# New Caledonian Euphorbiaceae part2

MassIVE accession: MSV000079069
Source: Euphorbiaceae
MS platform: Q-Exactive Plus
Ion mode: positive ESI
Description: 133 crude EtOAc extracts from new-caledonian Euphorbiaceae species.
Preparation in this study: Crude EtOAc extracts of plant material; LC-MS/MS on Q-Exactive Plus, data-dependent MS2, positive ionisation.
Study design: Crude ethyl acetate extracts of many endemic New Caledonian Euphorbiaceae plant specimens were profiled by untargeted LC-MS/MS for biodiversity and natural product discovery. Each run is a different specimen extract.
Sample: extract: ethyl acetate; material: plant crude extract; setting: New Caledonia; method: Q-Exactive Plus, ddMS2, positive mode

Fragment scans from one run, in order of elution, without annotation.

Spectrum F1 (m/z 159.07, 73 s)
strong (>30%): 128.9509 55.9351 135.9453 125.0026 106.9923
medium (5-30%): 146.9613 57.0342 90.9481 107.9507 97.0080 153.9558 72.9377 88.9689 114.9718 113.9640 78.9976 125.9611 117.9350

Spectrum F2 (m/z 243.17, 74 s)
strong (>30%): 114.0916 85.0653
medium (5-30%): 113.0600 131.1180
weak (<5%): 115.0950 208.1330 84.9603 181.0494

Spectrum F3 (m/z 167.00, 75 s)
strong (>30%): 157.0110 134.9198 142.9669
medium (5-30%): 79.0218 61.0113 139.0001 141.0160 152.9303 116.9093 143.9671 88.9532 90.9481 149.0236 72.9377 71.9299 120.0809
weak (<5%): 78.0139 125.1076

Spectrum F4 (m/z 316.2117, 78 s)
strong (>30%): 216.1229 159.0651
medium (5-30%): 176.0915 316.2116 85.0652 84.0811 102.0917 123.1171 114.0916 217.1264
weak (<5%): 115.0391 144.0656 57.0705

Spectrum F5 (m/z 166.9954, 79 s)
strong (>30%): 157.0109 134.9198 142.9668
medium (5-30%): 61.0113 79.0217 139.0001 141.0160 166.9949 123.0441 152.9303 88.9529 116.9094 90.9481 149.0236 143.9672 71.9298
weak (<5%): 79.0546 120.0809

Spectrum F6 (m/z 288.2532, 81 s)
strong (>30%): 102.0917 288.2531
medium (5-30%): 202.1801 62.0607 69.0705 85.0652
weak (<5%): 184.1693 128.1071 123.1167 181.9658 103.0951

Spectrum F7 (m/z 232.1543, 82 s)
strong (>30%): 114.0915
medium (5-30%): 214.1435 132.1019 55.0549 96.0812
weak (<5%): 101.0600 115.0950 69.0705 115.0757 83.0495

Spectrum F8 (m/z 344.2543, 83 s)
strong (>30%): 114.0915 227.1752
medium (5-30%): 131.1179 326.2434 244.2018 228.1594 327.2262 89.0600 96.0811
weak (<5%): 214.1432 115.0949 226.1910

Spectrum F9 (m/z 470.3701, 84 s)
strong (>30%): 114.0915 227.1752 244.2017 209.1647 357.2856 470.3700 340.2588 322.2485
medium (5-30%): 96.0811 131.1179 453.3431 226.1911 452.3588 339.2755 228.1592 113.1075 358.2897
weak (<5%): 435.3329

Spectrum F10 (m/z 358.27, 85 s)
strong (>30%): 114.0915 228.1592 245.1857 227.1752
medium (5-30%): 358.2697 341.2428 340.2593 209.1647 132.1019 96.0812 154.0861 322.2485 63.9836
weak (<5%): 229.1624 69.0702 115.0947 131.1179 115.0755

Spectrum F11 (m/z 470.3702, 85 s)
strong (>30%): 114.0916 227.1752 209.1648 244.2018 357.2858
medium (5-30%): 340.2579 470.3700 322.2487 96.0811 131.1180 226.1913 453.3457 228.1790 358.2894 452.3595 341.2631 115.0949 245.2054

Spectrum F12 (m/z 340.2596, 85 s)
strong (>30%): 209.1648 114.0916 96.0812 340.2592 227.1753 322.2487 113.1076
medium (5-30%): 69.0705 226.1912 228.1591
weak (<5%): 210.1683 97.0651 115.0757 79.0549 64.9665 115.0948 228.1792 97.0844

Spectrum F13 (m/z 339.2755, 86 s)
strong (>30%): 339.2753 114.0916
medium (5-30%): 227.1753 96.0811 209.1647
weak (<5%): 113.1076 226.1914 322.2481 131.1183 69.0703 115.0949 228.1787

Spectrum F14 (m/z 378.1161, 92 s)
strong (>30%): 378.1152
medium (5-30%): 66.0040 256.9932 243.0476 61.0114 155.8108 319.1383
weak (<5%): 145.1872

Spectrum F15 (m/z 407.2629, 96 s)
strong (>30%): 407.2623
medium (5-30%): 349.1827
weak (<5%): 297.2534 114.1302 187.8009

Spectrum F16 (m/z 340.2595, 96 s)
strong (>30%): 209.1647 322.2485 114.0915 340.2593 227.1752 96.0812
medium (5-30%): 113.1075 226.1911 323.2534 210.1682 69.0706
weak (<5%): 228.1595 115.0757 228.1789

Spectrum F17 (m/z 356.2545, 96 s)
strong (>30%): 114.0916
medium (5-30%): 208.1332 227.1753 85.0653 131.1179 113.0599 96.0812 190.1228 244.2016
weak (<5%): 113.1075 226.1909 115.0950 207.1492 69.0704

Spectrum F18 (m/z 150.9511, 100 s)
strong (>30%): 61.0113 120.9406 150.9510
medium (5-30%): 135.9277 72.9377 63.9854 105.9632 138.9512 107.9601 102.9303 90.9481 105.9173 128.0194 109.0151 67.9354 126.9724
weak (<5%): 123.0807 140.9514

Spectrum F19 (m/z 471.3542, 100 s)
strong (>30%): 114.0916 228.1593 227.1754 471.3538 358.2698 245.1859 209.1647 341.2419 322.2489 453.3434
medium (5-30%): 340.2598 96.0812 64.0116 132.1023 454.3301 226.1909 342.2458 229.1616

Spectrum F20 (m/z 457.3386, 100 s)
strong (>30%): 114.0916 227.1752
medium (5-30%): 228.1591 244.2018 439.3274 131.1178 340.2599 96.0812 357.2852 209.1651 440.3119 226.1911 327.2276
weak (<5%): 115.0949 195.1488 341.2423 339.2738 69.0704

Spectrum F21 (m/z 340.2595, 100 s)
strong (>30%): 209.1647 114.0915 96.0812 340.2593 227.1752 113.1076
medium (5-30%): 322.2487 69.0704 226.1912 228.1591 210.1679
weak (<5%): 97.0651 115.0758 79.0546 64.9643 228.1790 97.0843 323.2524

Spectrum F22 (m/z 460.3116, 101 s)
strong (>30%): 89.0601 133.0860
weak (<5%): 385.9284 263.7657 79.0146 193.0795

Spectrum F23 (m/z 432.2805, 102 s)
strong (>30%): 89.0602
medium (5-30%): 133.0860
weak (<5%): 87.0445

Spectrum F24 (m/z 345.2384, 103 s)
strong (>30%): 114.0915 228.1592
medium (5-30%): 327.2275 245.1855 132.1019 227.1753 64.0224 96.0810
weak (<5%): 69.0704 64.0188 115.0757 229.1634 214.1440 101.0601 55.0549 115.0950

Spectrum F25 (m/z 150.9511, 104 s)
strong (>30%): 61.0113 120.9406 150.9511
medium (5-30%): 135.9276 72.9377 138.9511 105.9634 90.9480 107.9601 109.0150 105.9173 128.0194 67.9355 102.9301 140.9509
weak (<5%): 126.9722 105.0703 132.1020

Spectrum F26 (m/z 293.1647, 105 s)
strong (>30%): 293.1645 250.1223
medium (5-30%): 248.1066 222.1274 93.0701 264.1387 114.0912
weak (<5%): 199.0862 131.0855 158.0601 276.1384 172.0760 154.9417 251.1261 184.0754 196.0762 56.0499 105.0701

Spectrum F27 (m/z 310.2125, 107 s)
strong (>30%): 180.1019 152.1069 114.0917 162.0909
medium (5-30%): 84.0448 131.1181 179.1180 96.0446
weak (<5%): 179.8181 160.9481

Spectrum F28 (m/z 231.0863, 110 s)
strong (>30%): 83.0860 69.0341 111.0807
medium (5-30%): 129.0546 87.0445 157.0858 175.0965 57.0341 69.0705 55.0549 129.0909
weak (<5%): 93.0702 139.0753 95.0859 121.0650 84.0893 55.0184 61.0113

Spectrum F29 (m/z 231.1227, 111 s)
strong (>30%): 83.0860 111.0807
medium (5-30%): 69.0341 157.0859 55.0549 175.0964 57.0342 69.0705 129.0547 87.0446 139.0753 231.1214
weak (<5%): 129.0910 93.0704 84.0892 121.0648 95.0859 87.0810

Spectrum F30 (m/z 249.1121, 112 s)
strong (>30%): 249.1120 159.0805 187.0753 204.0781 131.0856
medium (5-30%): 189.0910 129.0699 161.0961 231.1015 157.0649 171.0802 216.0779 199.0750 145.0649 170.0726 143.0858 221.1165 169.0765

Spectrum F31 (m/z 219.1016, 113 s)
strong (>30%): 189.0909 174.0676 201.0911 219.1013 159.0803 159.0067
medium (5-30%): 131.0856 157.0649 141.0697 192.9623 157.0109 129.0699 169.0645 186.0677 175.0746 134.9561 158.0726 150.9512

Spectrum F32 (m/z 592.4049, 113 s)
strong (>30%): 592.4045
medium (5-30%): 63.9745
weak (<5%): 374.9800 63.9708 366.7921 268.3109 131.1117

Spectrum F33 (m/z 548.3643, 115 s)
strong (>30%): 89.0601
medium (5-30%): 64.0579 133.0856 64.0617
weak (<5%): 87.0444 503.3376 199.7879

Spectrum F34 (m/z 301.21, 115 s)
strong (>30%): 114.0915
medium (5-30%): 62.0191 228.1593 132.1016
weak (<5%): 161.9433 223.9434 179.9541

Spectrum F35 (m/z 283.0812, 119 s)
strong (>30%): 121.0285
medium (5-30%): 64.0735 81.0341 139.0389 85.0288 114.0912 69.0340
weak (<5%): 109.0286 95.0494 122.0317

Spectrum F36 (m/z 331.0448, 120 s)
strong (>30%): 299.0185 331.0446 316.0213
medium (5-30%): 271.0235 300.0225
weak (<5%): 317.0241 253.0136

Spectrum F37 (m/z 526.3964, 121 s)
strong (>30%): 114.0916
medium (5-30%): 227.1754 228.1595 209.1646 341.2426 244.2024 340.2589 226.1913 357.2867 131.1180
weak (<5%): 96.0812 322.2493 339.2760 169.1336 113.1078 115.0954

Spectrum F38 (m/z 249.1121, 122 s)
strong (>30%): 249.1122 159.0805 187.0754 131.0857 204.0781
medium (5-30%): 189.0914 188.9244 231.1014 161.0961 129.0699 171.0807 157.0649 216.0779 170.9149 199.0753 143.0854 145.0649 221.1176

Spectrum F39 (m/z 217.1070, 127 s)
strong (>30%): 155.0702 111.0443 173.0808
medium (5-30%): 217.1070 83.0497 101.0601 157.0110 55.0549 127.0754 89.0601 129.0546 156.0735 89.0238
weak (<5%): 87.0445 85.0653 112.0477 83.0859 113.0601

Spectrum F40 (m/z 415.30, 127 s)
strong (>30%): 114.0916
medium (5-30%): 228.1594 115.0950 245.1860 227.1754 229.1628 341.2419
weak (<5%): 132.1020 96.0812 209.1649 113.1077 342.2465 169.1335 115.0759 340.2593

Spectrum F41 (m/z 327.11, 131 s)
strong (>30%): 114.0916
medium (5-30%): 165.0546 227.1753 131.1179 244.2018
weak (<5%): 228.1590 197.1647 113.1076 139.0755 81.0339 226.1909

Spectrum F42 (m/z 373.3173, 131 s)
strong (>30%): 294.9551 114.0916
medium (5-30%): 225.8861 295.9553 61.0112
weak (<5%): 96.0813 215.8067 244.2029 300.8783

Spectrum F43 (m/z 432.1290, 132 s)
strong (>30%): 150.0549 121.0286 192.0653
medium (5-30%): 122.0601 123.0440 234.0761
weak (<5%): 124.0395 139.0384 151.0585 122.0319 294.0958 217.1268 193.0685

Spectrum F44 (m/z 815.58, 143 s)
strong (>30%): 815.5807
weak (<5%): 577.6904 335.8271 488.1201

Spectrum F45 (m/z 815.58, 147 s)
strong (>30%): 815.5804
weak (<5%): 490.9384 201.1752 317.3402

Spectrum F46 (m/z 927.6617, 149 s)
strong (>30%): 927.6618

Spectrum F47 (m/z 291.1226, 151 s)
strong (>30%): 249.1121 231.1015 291.1225
medium (5-30%): 216.0781 187.0753 159.0804 170.0726 171.0806 189.0910 204.0779 198.0674 199.0750 250.1156 161.0962 221.1173 131.0855 217.0855 215.0335

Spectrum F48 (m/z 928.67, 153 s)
strong (>30%): 928.6638 927.6611

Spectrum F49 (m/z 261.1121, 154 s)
strong (>30%): 201.0909 219.1014 189.0909
medium (5-30%): 186.0675 169.0646 159.0805 141.0698 261.1103 174.0676 202.0944 131.0856 170.0722
weak (<5%): 157.0645 191.1062 220.1050 175.0754 190.0938 187.0746

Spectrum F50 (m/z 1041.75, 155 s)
strong (>30%): 1041.7473 1040.7449

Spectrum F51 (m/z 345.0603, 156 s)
strong (>30%): 313.0339 330.0366 345.0600
medium (5-30%): 314.0392 285.0389 315.0131 331.0399
weak (<5%): 329.0287 312.0264 286.0454 301.0342 114.0914

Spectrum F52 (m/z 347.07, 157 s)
strong (>30%): 314.0374 331.0401 315.0409
medium (5-30%): 332.0421 347.0656 286.0426 316.0157 313.0326 330.0348
weak (<5%): 317.0188 287.0468 114.0916 285.0382 316.0472 302.0372

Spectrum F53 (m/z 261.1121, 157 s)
strong (>30%): 201.0907 219.1013 189.0908
medium (5-30%): 186.0675 159.0803 169.0645 174.0675 202.0941 141.0697 261.1089 131.0854 170.0723
weak (<5%): 157.0650 220.1049 175.0750 190.0945 191.1068 187.0747

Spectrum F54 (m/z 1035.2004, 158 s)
strong (>30%): 529.0947 367.0419
medium (5-30%): 185.0420 530.0978 345.0605
weak (<5%): 529.0159 85.0289 230.0837 385.0534 181.7775

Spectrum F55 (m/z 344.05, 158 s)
strong (>30%): 313.0352 330.0380
medium (5-30%): 285.0403 315.0143 314.0430 329.0304
weak (<5%): 301.0351 312.0275 114.0920

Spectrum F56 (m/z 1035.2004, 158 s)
strong (>30%): 529.0978 367.0436 530.0999 349.0729 185.0433
medium (5-30%): 368.0469 247.0405 345.0601 440.0356 473.0690 447.0475 187.0199 468.0287
weak (<5%): 427.3237 264.9001 901.9188 496.8346 531.0959

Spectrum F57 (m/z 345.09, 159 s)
strong (>30%): 313.0378 330.0408
medium (5-30%): 315.0169 314.0433 285.0424 331.0440
weak (<5%): 312.0305 329.0321 301.0374

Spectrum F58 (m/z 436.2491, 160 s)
strong (>30%): 387.1945 386.2115 274.1096 273.1260 96.0822
medium (5-30%): 114.0928 257.0835 215.0360 404.2222 388.1987 248.1305 69.0712 178.0516 275.1147 246.1146 258.1155
weak (<5%): 369.1847 359.2014

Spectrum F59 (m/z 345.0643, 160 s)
strong (>30%): 313.0366 330.0395 345.0631
medium (5-30%): 314.0419 315.0155 285.0413 331.0428 114.0926 63.9486 329.0318
weak (<5%): 63.9524 312.0285 301.0370

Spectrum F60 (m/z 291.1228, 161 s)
strong (>30%): 249.1122 231.1017
medium (5-30%): 187.0758 291.1228 216.0782 159.0808 170.0728 171.0810 189.0914 199.0757 198.0678 64.0837 204.0787 131.0854 64.0875 250.1160 161.0965 232.1055
